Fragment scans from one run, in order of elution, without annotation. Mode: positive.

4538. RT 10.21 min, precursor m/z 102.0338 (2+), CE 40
56.9651 100
58.5049 7
59.0608 7
60.0448 41
61.0398 11
67.5100 50
76.5153 57
79.0179 31
85.5207 12
88.0230 40

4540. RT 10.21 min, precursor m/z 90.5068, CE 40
56.9651 100
58.8051 12
67.5100 57
76.5153 62
85.5207 15

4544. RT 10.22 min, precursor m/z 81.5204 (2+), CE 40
50.2689 19
56.9651 100
59.1316 17
61.8629 16
62.1444 14
65.4956 16
67.5100 33
72.7380 17
85.5090 15

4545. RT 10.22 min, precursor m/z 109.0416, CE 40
72.9371 5
74.9978 5
86.0065 8
87.0039 100
96.0094 23

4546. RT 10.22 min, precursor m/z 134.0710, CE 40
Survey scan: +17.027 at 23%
66.9890 10
89.0018 13
90.0006 81
91.0007 19
98.0072 19
99.0060 100
100.0058 61
108.0110 12
117.0909 10
119.9569 21
120.9651 16
134.0711 45

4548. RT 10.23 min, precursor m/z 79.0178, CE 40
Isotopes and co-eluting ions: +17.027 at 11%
50.2407 45
50.8721 52
52.0187 77
60.0446 100
60.3116 48
66.7369 47
72.7315 45
74.8838 49
75.4611 47

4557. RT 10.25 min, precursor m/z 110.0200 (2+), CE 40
72.9372 4
86.5054 8
87.0040 100
87.5057 5
96.0094 26
97.0097 7
98.5124 6
113.9634 29
131.9740 19

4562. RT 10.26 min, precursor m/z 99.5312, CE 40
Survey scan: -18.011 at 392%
51.7220 50
56.8027 53
59.3173 56
61.4761 53
83.0129 100

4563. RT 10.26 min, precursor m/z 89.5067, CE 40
56.9651 100
72.0445 14
72.0809 43
79.0179 8

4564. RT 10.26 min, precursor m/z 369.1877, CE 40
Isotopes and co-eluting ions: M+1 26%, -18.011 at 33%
59.8863 48
92.8890 58
124.0868 100
136.1179 54
264.2918 57

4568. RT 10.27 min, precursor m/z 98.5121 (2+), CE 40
56.9651 100
57.0450 89
57.0531 18
57.8570 13
58.0289 15
69.9963 13
71.0494 14
72.0447 17
76.6336 12
80.1295 12
84.8624 13
87.0040 58
95.3867 12
113.9635 20
116.9945 13
190.7679 14

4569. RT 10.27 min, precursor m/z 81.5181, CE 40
54.0342 100
56.9652 54

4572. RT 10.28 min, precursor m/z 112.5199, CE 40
56.9649 5
77.0126 19
86.0182 7
89.0021 47
90.0008 9
98.0072 100
99.0057 8
107.0128 7

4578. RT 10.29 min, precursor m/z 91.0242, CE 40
50.1818 16
50.6927 15
51.1643 16
56.9650 100
58.5903 14
62.4461 15
67.5100 68
74.1407 13
76.5152 16
84.1258 15
85.8559 15

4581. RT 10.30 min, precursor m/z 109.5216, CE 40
72.9371 6
77.9988 6
86.0066 6
87.0040 100
96.0095 26

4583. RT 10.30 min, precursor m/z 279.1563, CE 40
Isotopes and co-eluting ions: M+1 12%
60.4673 18
82.4781 25
110.2047 20
137.9695 20
197.3098 23
222.3068 21
279.1565 100

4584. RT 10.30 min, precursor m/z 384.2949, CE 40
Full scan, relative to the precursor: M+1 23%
89.0596 96
101.0958 100
104.8899 84
330.8735 90

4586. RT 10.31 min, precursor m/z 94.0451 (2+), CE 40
59.5213 19
68.5265 13
71.0291 100
71.5295 15
72.0279 6
80.0343 49
80.5350 8
82.5371 10
118.0347 4

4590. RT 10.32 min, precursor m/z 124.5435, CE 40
56.9651 12
58.9610 15
59.9612 8
60.9580 100
81.0142 63
83.0605 17
84.0441 5
89.0212 12
90.0196 96
99.0247 10

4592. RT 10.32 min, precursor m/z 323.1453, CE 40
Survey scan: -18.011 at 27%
56.3304 69
58.7297 81
60.3267 84
64.8217 63
68.9990 72
70.9697 66
73.6384 72
87.3146 64
91.7635 69
102.7593 71
112.2476 79
118.2448 87
150.3157 70
193.6855 77
257.5312 83
323.1482 100

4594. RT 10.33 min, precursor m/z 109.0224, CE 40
72.9371 6
77.9985 4
84.0029 4
86.0065 9
87.0040 100
96.0094 28

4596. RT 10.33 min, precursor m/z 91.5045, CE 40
54.3085 46
56.9651 100
84.3179 55

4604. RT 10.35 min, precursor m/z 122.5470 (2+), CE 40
56.9651 83
58.5047 10
67.5100 37
70.0125 7
76.5151 39
79.0179 81
85.5206 5
88.0231 100
90.5259 5
97.0285 9
99.5309 6

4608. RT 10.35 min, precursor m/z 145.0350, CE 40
62.9293 69
81.0141 8
84.9596 15
90.0198 8
97.0078 17
121.9661 100
122.0192 73

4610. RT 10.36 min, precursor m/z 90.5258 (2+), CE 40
56.9650 100
67.5100 32
76.5153 65
92.0753 29
98.3941 26
104.4071 25
149.7959 28

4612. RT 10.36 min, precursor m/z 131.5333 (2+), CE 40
56.9651 9
76.5151 23
85.5206 18
87.0040 40
88.0043 54
88.0231 13
89.0020 14
96.0094 8
97.0096 100
98.0072 29
98.5121 7
99.5121 17
106.0146 14
108.5175 11
113.9636 7
115.9638 18
116.9720 8
133.9745 16

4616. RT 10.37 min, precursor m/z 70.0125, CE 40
56.0352 100
56.0643 98

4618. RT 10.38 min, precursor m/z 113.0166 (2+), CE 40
67.0544 10
71.0603 6
72.9373 8
78.5115 11
89.0020 76
89.5034 8
90.0012 36
90.9529 8
91.0012 22
95.0607 8
98.0073 100
98.5085 22
99.0060 42
107.0125 20
117.9595 21
118.9677 12
119.9574 8
135.9703 12

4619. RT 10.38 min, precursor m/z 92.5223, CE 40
51.0680 65
54.9731 75
59.0661 72
59.9056 71
59.9280 69
61.0195 79
68.9349 83
72.9768 76
73.9658 69
74.8831 79
77.9334 100
83.8670 69
84.8999 67

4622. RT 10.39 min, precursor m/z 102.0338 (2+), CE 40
56.9651 100
58.5048 9
59.0607 12
60.0447 47
61.0399 12
67.5100 38
76.5151 52
79.0179 31
85.5206 10
88.0233 40

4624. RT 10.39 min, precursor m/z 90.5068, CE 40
52.0440 21
56.9650 100
62.3062 21
67.5100 45
76.5150 74
81.2290 21

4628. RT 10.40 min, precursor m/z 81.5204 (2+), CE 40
56.9650 100
57.0719 21
59.3321 20
75.1543 26
75.5345 20
76.5153 43
100.0368 22
103.4874 22
131.9174 21

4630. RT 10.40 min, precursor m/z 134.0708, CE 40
71.0293 8
89.0019 14
90.0006 35
91.1273 6
98.0073 11
99.0059 100
100.0059 24
119.9569 12
134.0710 40

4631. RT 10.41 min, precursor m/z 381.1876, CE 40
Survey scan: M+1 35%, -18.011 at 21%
112.8979 84
206.0987 94
213.2633 94
222.0825 100
292.3451 89

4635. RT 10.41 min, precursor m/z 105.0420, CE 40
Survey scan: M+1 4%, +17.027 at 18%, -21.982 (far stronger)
58.0655 29
60.9579 100
64.0160 45
81.0144 18
90.0198 15
105.0451 65

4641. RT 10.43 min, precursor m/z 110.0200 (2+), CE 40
72.9370 7
77.9985 5
86.5055 11
87.0041 100
87.5056 6
88.0041 6
96.0092 29
97.0098 5
98.5121 9
113.9635 35
131.9741 18

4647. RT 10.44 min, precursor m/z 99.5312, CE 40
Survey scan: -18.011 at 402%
67.0712 58
74.9976 53
83.0131 100

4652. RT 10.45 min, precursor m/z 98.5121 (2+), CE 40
50.9258 11
56.9651 80
57.0450 100
57.0531 18
58.0290 12
87.0041 46
88.0232 11
110.3751 13
113.9638 24
116.9946 19
131.9748 13
135.9179 10
152.7310 14
178.4349 12
184.4551 15

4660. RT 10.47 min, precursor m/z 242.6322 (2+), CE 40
55.0548 18
56.9651 80
69.0699 18
93.0206 15
93.0699 13
95.0855 18
139.0514 13
147.7225 15
149.0123 77
167.0222 31
167.0641 18
179.5251 15
222.1191 71
231.1252 100
231.6271 27
235.3157 13
447.7244 13
466.5378 13

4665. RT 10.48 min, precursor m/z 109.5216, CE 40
72.9370 6
77.9985 5
86.0065 5
87.0040 100
96.0094 26

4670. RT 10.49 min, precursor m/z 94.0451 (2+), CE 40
50.5160 4
59.5213 18
68.5265 14
71.0291 100
71.5297 16
72.0280 8
80.0343 58
80.5350 9
82.5370 11
100.0241 4

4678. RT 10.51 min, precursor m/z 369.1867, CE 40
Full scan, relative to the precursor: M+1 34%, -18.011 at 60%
64.9666 77
70.0655 68
86.1729 75
156.3952 77
168.7731 84
172.7764 83
197.4490 100
230.7824 91

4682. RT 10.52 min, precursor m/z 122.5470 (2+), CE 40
56.9650 81
58.5048 9
67.5100 36
70.0126 7
76.5150 39
79.0179 79
85.5206 6
88.0231 100
88.5248 4
90.5259 4
97.0285 10
99.5310 6

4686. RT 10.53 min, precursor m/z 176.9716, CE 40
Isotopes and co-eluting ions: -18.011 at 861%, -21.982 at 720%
55.9345 100
107.0133 91
114.0089 83

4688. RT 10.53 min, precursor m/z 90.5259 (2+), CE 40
53.1701 20
53.4813 21
56.9651 100
66.9758 19
67.5100 28
68.8131 19
76.5151 48
78.5860 17
79.7026 19
105.1836 19
124.5853 19

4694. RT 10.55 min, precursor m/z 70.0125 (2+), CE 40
58.2011 80
59.3947 100
72.4210 84
110.9047 78
111.0240 87
112.6046 83
118.6561 87

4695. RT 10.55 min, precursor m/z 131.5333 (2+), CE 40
56.9651 9
76.5151 17
85.5204 17
87.0040 33
88.0040 54
88.0231 14
89.0020 14
96.0095 9
97.0095 100
98.0072 26
99.5120 21
100.5100 5
106.0146 13
108.5174 11
113.9634 6
115.9637 17
116.9718 8
133.9745 16

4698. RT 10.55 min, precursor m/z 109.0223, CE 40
72.9371 4
74.9975 7
84.0026 5
86.0066 11
87.0040 100
96.0094 27

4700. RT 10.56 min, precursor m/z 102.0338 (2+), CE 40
56.9651 100
58.5049 11
59.0606 7
60.0447 55
61.0399 13
67.5100 46
76.5152 54
79.0179 26
85.5207 10
88.0231 40

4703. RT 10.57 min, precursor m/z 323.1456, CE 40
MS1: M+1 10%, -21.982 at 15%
60.7049 79
83.7359 80
87.8465 81
119.4901 100
129.9168 84
176.5797 83

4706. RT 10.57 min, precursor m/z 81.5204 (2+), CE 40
56.9651 100
59.6607 84
97.3745 69
148.8719 76
151.2410 69

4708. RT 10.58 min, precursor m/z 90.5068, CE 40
56.9651 100
62.3169 18
73.7877 18
76.5153 29
83.7989 20
88.9702 19

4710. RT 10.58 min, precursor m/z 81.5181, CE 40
54.0342 100
56.9651 92
65.0944 11

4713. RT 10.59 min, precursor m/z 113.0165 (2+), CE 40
67.0543 11
68.0498 7
71.0606 10
72.9373 7
89.0020 73
90.0009 31
91.0012 20
98.0072 100
98.5075 8
99.0060 49
100.5100 8
107.0125 10
117.9599 25
118.9677 8
119.9573 9
120.9648 7
121.9662 7
135.9698 25

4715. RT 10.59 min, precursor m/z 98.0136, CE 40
56.0498 100
56.9650 14
57.0450 30

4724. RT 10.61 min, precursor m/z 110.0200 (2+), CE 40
72.9369 5
77.9986 4
86.5056 11
87.0041 100
87.5059 5
96.0092 25
97.0095 7
98.5120 5
113.9635 29
131.9741 18

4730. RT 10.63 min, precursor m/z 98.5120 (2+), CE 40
50.5495 13
56.0497 22
56.9651 86
57.0450 100
57.0531 22
65.0162 16
71.0489 17
72.0445 31
86.1130 14
87.0041 32
113.9628 21
131.9745 14
145.1598 15
154.8412 13
168.8445 15

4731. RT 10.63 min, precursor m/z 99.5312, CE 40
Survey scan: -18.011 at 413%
51.0032 91
57.0453 91
70.1027 86
77.9092 87
77.9641 100

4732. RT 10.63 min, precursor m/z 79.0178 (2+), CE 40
52.0185 47
55.5850 26
60.0444 100
84.9583 25
96.2379 25
113.5633 24
117.6683 22

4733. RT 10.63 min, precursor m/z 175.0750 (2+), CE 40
50.0399 20
51.7534 21
76.8353 21
84.9597 100
85.9873 19
88.0217 38
110.2229 22
113.9624 22
151.9383 29
182.2128 21
256.2247 22

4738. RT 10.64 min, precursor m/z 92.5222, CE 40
53.1016 87
53.5044 82
55.1272 87
56.5928 86
58.0303 100
63.3135 87
79.1835 95
87.4525 92

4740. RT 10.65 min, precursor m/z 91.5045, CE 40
56.9650 100
67.5103 54
71.6186 55

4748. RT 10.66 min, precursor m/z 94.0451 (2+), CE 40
59.5213 18
62.0240 4
68.5265 13
71.0291 100
71.5296 12
72.0279 7
80.0343 53
80.5352 8
82.5371 11
100.0244 5

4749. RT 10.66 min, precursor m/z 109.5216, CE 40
72.9370 6
74.9977 6
77.9987 4
86.0062 6
87.0040 100
90.9476 4
96.0092 22

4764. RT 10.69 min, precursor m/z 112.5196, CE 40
56.9649 6
59.9304 6
72.0447 7
84.1179 5
86.0183 12
89.0019 68
90.0006 8
97.0100 7
98.0069 100
99.0056 40
106.0492 5
107.0124 19

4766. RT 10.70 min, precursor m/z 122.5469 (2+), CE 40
56.9650 80
58.5048 11
67.5099 40
70.0126 7
76.5150 39
79.0179 80
85.5206 5
88.0231 100
88.5250 4
90.5259 6
97.0285 10
99.5309 6

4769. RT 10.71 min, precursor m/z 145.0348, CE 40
60.9580 10
62.9294 72
81.0144 9
84.9598 8
90.0199 9
97.0073 13
121.9660 100
122.0191 53

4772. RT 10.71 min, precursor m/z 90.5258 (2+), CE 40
56.9651 100
67.5101 46
76.2840 27
76.5153 50
81.6923 23
102.9674 28
108.4436 25
124.4471 25

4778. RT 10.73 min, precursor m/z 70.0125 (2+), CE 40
69.0448 100
70.0288 7
70.0402 3
70.0482 6
70.0652 14

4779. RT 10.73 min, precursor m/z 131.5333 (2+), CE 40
56.9651 6
76.5151 14
85.5204 13
87.0040 27
88.0040 51
88.0230 8
89.0021 14
96.0094 6
97.0095 100
97.5114 5
98.0072 25
99.5121 21
100.5100 5
106.0146 13
108.5174 9
115.9638 18
116.9719 8
133.9743 15

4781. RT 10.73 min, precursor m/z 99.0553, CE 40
56.9651 65
57.0449 100
59.9010 57
99.0554 88

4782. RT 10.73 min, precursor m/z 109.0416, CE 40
72.9373 5
74.9976 6
77.9989 4
86.0066 10
87.0040 100
96.0094 25

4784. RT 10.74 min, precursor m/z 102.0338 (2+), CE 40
56.9651 100
58.5048 10
59.0606 13
60.0446 62
61.0398 13
67.5100 55
76.5151 55
79.0179 29
88.0231 45
97.0282 8

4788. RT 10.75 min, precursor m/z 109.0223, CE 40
72.9372 4
74.9977 8
77.9989 4
84.0026 5
86.0064 10
87.0040 100
96.0094 21

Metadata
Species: Canis lupus familiaris
Instrument: Thermo Q Exactive Orbitrap
Material: serum
This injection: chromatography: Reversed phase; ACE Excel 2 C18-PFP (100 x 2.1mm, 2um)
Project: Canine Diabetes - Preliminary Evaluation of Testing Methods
